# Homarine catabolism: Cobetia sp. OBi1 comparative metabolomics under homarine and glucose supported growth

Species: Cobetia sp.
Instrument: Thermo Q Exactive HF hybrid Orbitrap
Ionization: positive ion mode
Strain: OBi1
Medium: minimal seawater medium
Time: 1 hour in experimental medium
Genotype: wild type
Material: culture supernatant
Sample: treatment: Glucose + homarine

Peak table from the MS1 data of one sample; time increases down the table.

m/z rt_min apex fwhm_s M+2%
102.034 9.43 6.0e4 7 -
184.170 9.43 4.9e4 16 -
447.034 9.43 4.6e4 16 -
167.987 9.43 3.6e4 19 -
166.966 9.43 3.5e4 68 -
125.038 9.43 3.1e4 54 -
233.112 9.43 3.1e4 16 -
202.964 9.45 4.3e4 28 -
210.930 9.45 4.1e4 22 -
316.188 9.45 2.9e4 11 -
214.984 9.47 1.5e5 130 -
187.144 9.47 1.0e5 107 -
164.971 9.47 9.6e4 97 -
216.980 9.47 6.2e4 101 -
98.085 9.47 5.2e4 15 -
261.121 9.47 5.2e4 182 -
244.118 9.47 4.6e4 110 -
215.088 9.47 3.9e4 11 -
213.094 9.47 3.5e4 14 -
352.260 9.47 3.3e4 25 -
371.327 9.47 3.3e4 4 -
84.058 9.47 3.2e4 53 -
221.017 9.47 3.0e4 100 -
158.986 9.48 6.1e4 114 -
472.177 9.48 4.4e4 14 -
314.147 9.48 4.1e4 4 -
95.086 9.48 3.5e4 28 -
198.124 9.48 2.9e4 54 -
123.470 9.48 2.6e4 12 -
143.525 9.50 1.2e5 12 -
142.640 9.50 1.2e5 12 -
68.050 9.50 9.7e4 14 -
256.264 9.50 6.6e4 12 -
178.058 9.50 4.1e4 99 -
77.039 9.50 3.7e4 15 -
226.108 9.50 3.7e4 16 -
195.122 9.50 2.8e4 21 -
203.103 9.51 1.1e5 17 -
241.116 9.51 9.9e4 13 -
227.856 9.51 4.5e4 24 -
